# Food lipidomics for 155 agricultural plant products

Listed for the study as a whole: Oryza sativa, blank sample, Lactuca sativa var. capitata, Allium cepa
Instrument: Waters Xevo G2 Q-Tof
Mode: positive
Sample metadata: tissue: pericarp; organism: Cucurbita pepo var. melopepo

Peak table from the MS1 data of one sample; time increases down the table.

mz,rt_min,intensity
780.640,7.26,3.5e2
876.761,7.26,3.4e2
338.351,7.26,2.8e2
778.540,7.26,8.1e2
761.622,7.26,7.3e2
981.285,7.26,6.9e2
188.963,7.26,5.4e2
663.617,7.26,3.7e2
573.495,7.26,2.5e2
551.431,7.27,5.5e2
758.579,7.27,5.4e2
888.811,7.27,5.2e2
602.557,7.27,4.2e2
651.400,7.27,3.9e2
693.450,7.27,3.6e2
689.514,7.27,2.6e2
198.157,7.27,2.5e2
279.158,7.27,6.0e2
167.035,7.27,5.7e2
190.958,7.27,5.4e2
845.672,7.27,5.1e2
983.278,7.27,4.7e2
711.492,7.27,4.2e2
1462.969,7.27,3.0e2
1018.790,7.27,3.0e2
703.628,7.27,2.8e2
892.557,7.27,2.6e2
713.481,7.27,2.6e2
842.720,7.27,8.1e2
666.583,7.27,5.4e2
568.424,7.27,5.2e2
392.290,7.27,4.5e2
541.477,7.27,4.2e2
750.604,7.27,3.2e2
907.745,7.27,3.0e2
710.459,7.28,6.5e2
541.469,7.28,4.6e2
762.624,7.28,3.4e2
188.959,7.28,8.8e2
980.283,7.28,7.6e2
690.512,7.29,9.0e2
699.652,7.29,5.5e2
914.767,7.29,5.3e2
689.501,7.29,4.7e2
792.644,7.29,2.5e2
890.033,7.29,2.5e2
890.740,7.30,1.1e3
551.419,7.30,5.4e2
752.683,7.30,5.2e2
780.551,7.30,4.9e2
902.785,7.30,4.7e2
543.487,7.30,3.3e2
209.083,7.30,2.9e2
296.264,7.30,2.4e2
893.552,7.30,1.0e3
534.427,7.30,9.1e2
663.629,7.30,7.0e2
203.179,7.30,4.5e2
541.486,7.30,3.8e2
533.528,7.30,2.7e2
149.024,7.31,8.4e2
552.430,7.31,4.8e2
338.337,7.31,4.4e2
664.648,7.31,3.2e2
149.932,7.31,8.4e2
793.492,7.31,6.5e2
869.713,7.31,3.2e2
831.719,7.31,2.4e2
259.243,7.31,5.8e2
746.672,7.31,4.7e2
740.680,7.31,4.3e2
752.670,7.31,4.3e2
714.509,7.31,4.2e2
982.809,7.31,3.9e2
712.482,7.32,8.3e2
542.486,7.32,6.4e2
753.670,7.32,3.6e2
931.743,7.32,2.8e2
465.508,7.32,6.2e2
538.443,7.32,5.1e2
795.488,7.32,4.7e2
596.477,7.32,2.5e2
829.712,7.33,1.0e3
410.390,7.33,6.6e2
894.515,7.33,4.8e2
327.305,7.33,3.7e2
740.656,7.33,3.6e2
890.539,7.33,2.9e2
594.487,7.33,5.9e2
943.739,7.33,5.4e2
871.692,7.33,4.6e2
171.149,7.33,4.5e2
790.677,7.33,4.1e2
279.162,7.33,4.1e2
705.609,7.33,4.1e2
552.438,7.33,2.6e2
550.547,7.34,4.8e2
893.528,7.34,4.1e2
891.689,7.34,3.3e2
694.617,7.34,3.2e2
